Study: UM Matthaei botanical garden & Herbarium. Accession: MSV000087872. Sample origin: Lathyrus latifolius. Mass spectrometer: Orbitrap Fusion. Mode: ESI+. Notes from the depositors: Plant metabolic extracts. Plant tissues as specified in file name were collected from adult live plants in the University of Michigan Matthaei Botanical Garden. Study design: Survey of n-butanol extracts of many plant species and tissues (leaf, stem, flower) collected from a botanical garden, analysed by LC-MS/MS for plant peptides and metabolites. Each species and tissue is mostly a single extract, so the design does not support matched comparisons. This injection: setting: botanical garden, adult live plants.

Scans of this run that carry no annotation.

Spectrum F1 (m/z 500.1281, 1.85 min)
**+++ (50-100%)** 261.028,321.049
**++ (10-50%)** 279.039,291.037,351.061,381.070,399.080
**+ (0-10%)** 200.022,201.007,219.017,243.017,260.044,273.028,302.054,333.050,362.076,456.101

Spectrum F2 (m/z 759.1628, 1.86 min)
**+++ (50-100%)** 417.047,441.092
**++ (10-50%)** 261.028,291.038,321.049,351.061,381.070,399.081,435.058
**+ (0-10%)** 243.017,273.029,279.039,336.935,469.889,501.114,627.291,746.298

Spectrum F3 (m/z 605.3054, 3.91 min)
**+++ (50-100%)** 217.097
**++ (10-50%)** 144.081,218.101
**+ (0-10%)** 145.085,209.154,219.102

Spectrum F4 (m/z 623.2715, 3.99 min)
**+++ (50-100%)** 319.129
**++ (10-50%)** 287.139,301.118,337.139
**+ (0-10%)** 140.070,148.076

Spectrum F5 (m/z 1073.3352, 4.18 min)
**+++ (50-100%)** 303.050
**++ (10-50%)** 137.060,155.070
**+ (0-10%)** 85.029,111.044,127.039,281.102,299.113,449.108

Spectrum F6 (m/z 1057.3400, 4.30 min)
**+++ (50-100%)** 287.055
**++ (10-50%)** 137.060,155.070
**+ (0-10%)** 85.029,111.044,127.039,173.081,281.101,299.113,433.114

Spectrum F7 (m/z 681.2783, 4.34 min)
**+++ (50-100%)** 301.118,319.129
**++ (10-50%)** 337.139
**+ (0-10%)** 204.066,206.082,313.117,335.123,523.195

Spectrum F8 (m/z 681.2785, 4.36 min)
**+++ (50-100%)** 319.129
**++ (10-50%)** 301.118,337.139
**+ (0-10%)** 204.066,206.082,313.119,336.833,336.868,681.272

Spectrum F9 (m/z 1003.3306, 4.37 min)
**+++ (50-100%)** 303.050
**++ (10-50%)** 127.039,229.107,247.118,449.107
**+ (0-10%)** 85.029,97.029,145.049

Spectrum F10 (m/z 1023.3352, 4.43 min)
**+++ (50-100%)** 303.050
**++ (10-50%)** 125.060,143.070,173.096,187.112,205.122,215.107,233.117
**+ (0-10%)** 82.922,97.065,111.044,118.919,191.106,224.020,237.825,241.298,251.130,255.968,310.243,336.844,336.879,413.182,449.109

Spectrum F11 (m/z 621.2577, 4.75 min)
**+++ (50-100%)** 462.166,480.176
**++ (10-50%)** 303.134,311.103,313.118,446.172
**+ (0-10%)** 82.910,267.112,284.116,285.122,293.092,302.126,321.142,336.835,336.874,336.920,434.169,452.182,464.181,621.261

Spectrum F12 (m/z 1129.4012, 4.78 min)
**+++ (50-100%)** 303.050
**++ (10-50%)** 165.127,229.143,337.165,355.175,449.107
**+ (0-10%)** 85.029,111.044,127.039,147.117,193.122

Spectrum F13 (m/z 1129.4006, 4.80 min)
**+++ (50-100%)** 303.050
**++ (10-50%)** 165.127,229.143,355.175,449.108
**+ (0-10%)** 85.029,111.044,127.039,147.117,183.138,337.164

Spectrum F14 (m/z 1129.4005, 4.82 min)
**+++ (50-100%)** 303.050
**++ (10-50%)** 165.128,229.144,337.165,355.173
**+ (0-10%)** 111.044,127.039,147.116,183.138,211.133,449.107

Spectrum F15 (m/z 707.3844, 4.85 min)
**+++ (50-100%)** 707.384
**++ (10-50%)** 336.826,336.860
**+ (0-10%)** 140.870,202.910,336.895,342.987,355.122,414.675,424.678,644.747,679.953

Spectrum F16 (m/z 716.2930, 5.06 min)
**+++ (50-100%)** 191.070
**++ (10-50%)** 167.071,181.049,209.081,263.091,385.128,417.154
**+ (0-10%)** 193.085,203.069,219.101,233.081,235.096,325.107,357.134,367.115

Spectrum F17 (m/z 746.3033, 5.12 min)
**+++ (50-100%)** 191.070,209.081
**++ (10-50%)** 167.071,181.050,233.082,235.096,263.091,385.127,417.154
**+ (0-10%)** 86.071,89.982,149.059,177.055,181.086,195.064,219.102,269.176,336.185,349.019,357.135,399.149

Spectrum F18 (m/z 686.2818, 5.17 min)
**+++ (50-100%)** 191.070
**++ (10-50%)** 151.039,181.049,263.091,355.116,387.144
**+ (0-10%)** 137.059,147.044,167.070,179.070,209.080,233.081,235.097

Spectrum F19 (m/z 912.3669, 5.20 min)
**+++ (50-100%)** 167.070,191.070,205.086,247.096,416.146,417.154,565.207
**++ (10-50%)** 173.060,181.049,203.070,209.081,217.086,219.101,233.082,235.097,254.101,263.091,265.107,277.107,307.117,357.132,385.128,387.144,443.169,577.206,613.229
**+ (0-10%)** 120.066,137.060,153.054,179.070,327.123,372.120,381.131,383.148,399.144,595.220

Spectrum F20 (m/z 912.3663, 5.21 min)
**+++ (50-100%)** 167.070,247.096,417.154,565.207
**++ (10-50%)** 181.049,191.070,203.071,205.086,209.081,217.086,233.081,235.097,254.102,263.091,265.108,307.118,385.128,387.144,416.146,443.170,595.218,613.227
**+ (0-10%)** 120.065,137.060,147.044,153.055,173.060,195.065,219.101,259.097,277.107,329.101,357.132,372.119,425.161,577.209

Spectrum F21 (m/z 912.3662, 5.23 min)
**+++ (50-100%)** 417.154,565.207
**++ (10-50%)** 167.070,181.049,191.070,203.070,205.086,209.081,233.081,235.096,247.096,254.103,263.091,307.117,385.127,387.144,416.147,443.170,595.215,613.227
**+ (0-10%)** 147.044,151.039,153.054,173.060,179.070,217.086,219.102,265.107,277.107,329.102,357.132,372.120,399.144,415.136,425.161,577.209

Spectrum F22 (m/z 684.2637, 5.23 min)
**+++ (50-100%)** 385.128
**++ (10-50%)** 153.054,323.092,355.119

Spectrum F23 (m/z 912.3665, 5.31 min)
**+++ (50-100%)** 167.070,417.155,565.206
**++ (10-50%)** 137.060,173.060,175.075,181.049,191.071,203.070,205.085,219.101,233.081,235.096,247.096,254.102,263.091,277.107,357.133,385.127,387.144,416.146,443.168,595.222,613.228
**+ (0-10%)** 120.066,153.054,179.070,209.081,259.097,265.108,307.117,329.102,399.145,417.104,535.194,577.212

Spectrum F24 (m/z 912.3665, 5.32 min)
**+++ (50-100%)** 417.154,565.206
**++ (10-50%)** 167.070,181.049,191.070,203.070,205.086,209.081,235.096,247.096,254.102,263.092,357.134,385.126,387.144,416.146,443.169,595.216,613.229
**+ (0-10%)** 120.066,147.044,173.060,175.075,179.070,217.085,219.103,233.082,259.095,265.107,307.121,369.134,372.116,398.137,413.158,535.191,577.206

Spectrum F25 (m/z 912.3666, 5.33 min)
**+++ (50-100%)** 417.154,565.206
**++ (10-50%)** 167.070,173.059,181.050,191.070,203.070,205.085,209.081,233.081,235.096,247.096,254.103,357.134,385.127,387.144,416.147,613.227
**+ (0-10%)** 120.065,137.060,153.054,179.070,217.086,219.101,221.078,263.094,265.106,307.120,353.092,425.158,443.170,535.195,595.219,674.159,691.311,886.790

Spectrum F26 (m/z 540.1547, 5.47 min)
**+++ (50-100%)** 174.040,316.131
**++ (10-50%)** 156.029,199.043,285.058
**+ (0-10%)** 88.040,284.104,289.089,317.084

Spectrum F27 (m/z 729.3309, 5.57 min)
**+++ (50-100%)** 729.326
**++ (10-50%)** 336.925,336.959
**+ (0-10%)** 136.061

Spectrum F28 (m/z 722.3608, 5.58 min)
**+++ (50-100%)** 289.180
**++ (10-50%)** 127.039,159.080,233.154,271.169,307.189,433.222,451.234
**+ (0-10%)** 85.029,109.029,109.101,215.142,253.158,289.147,349.202

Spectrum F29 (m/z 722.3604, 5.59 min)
**+++ (50-100%)** 289.180
**++ (10-50%)** 127.039,159.081,271.169,307.190,433.222,451.231
**+ (0-10%)** 85.029,109.028,215.143,233.153,349.202,626.184

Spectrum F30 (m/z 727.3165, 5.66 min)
**+++ (50-100%)** 727.312
**++ (10-50%)** 277.089,336.897,336.933,473.212
**+ (0-10%)** 60.953,82.920,129.938,195.058,274.715,345.018,368.155,703.968

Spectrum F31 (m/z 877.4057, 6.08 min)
**+++ (50-100%)** 877.401
**++ (10-50%)** 337.075,337.114,746.243
**+ (0-10%)** 82.917,101.133,116.903,471.665,487.353

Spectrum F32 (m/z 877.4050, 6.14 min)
**+++ (50-100%)** 877.404
**++ (10-50%)** 336.999,337.038
**+ (0-10%)** 62.971,63.893,82.927,82.971,91.064,108.136,171.109,474.730,746.340

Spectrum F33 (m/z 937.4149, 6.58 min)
**+++ (50-100%)** 204.087,298.274
**++ (10-50%)** 126.055,138.055,168.065,186.076,261.037,558.304,734.333
**+ (0-10%)** 74.061,280.263

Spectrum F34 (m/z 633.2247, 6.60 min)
**+++ (50-100%)** 615.214
**++ (10-50%)** 282.980,633.226
**+ (0-10%)** 264.969,300.990,315.164,333.174,389.198

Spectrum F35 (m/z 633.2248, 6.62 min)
**+++ (50-100%)** 615.215
**++ (10-50%)** 282.979,633.228
**+ (0-10%)** 264.970,300.990,333.173

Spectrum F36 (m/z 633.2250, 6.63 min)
**+++ (50-100%)** 615.215
**++ (10-50%)** 282.980,633.225
**+ (0-10%)** 264.969,300.991,333.172

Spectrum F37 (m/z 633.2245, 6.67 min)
**+++ (50-100%)** 615.215
**++ (10-50%)** 282.980,633.225
**+ (0-10%)** 264.968,300.991,333.172

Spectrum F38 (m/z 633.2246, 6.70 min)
**+++ (50-100%)** 615.214
**++ (10-50%)** 282.980,633.226
**+ (0-10%)** 264.969,300.991,333.173

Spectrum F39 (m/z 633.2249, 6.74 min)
**+++ (50-100%)** 615.214
**++ (10-50%)** 282.979,633.229
**+ (0-10%)** 198.194,333.172,555.196,597.198

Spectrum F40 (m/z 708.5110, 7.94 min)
**+++ (50-100%)** 495.266,551.328,607.391,663.453
**++ (10-50%)** 439.203
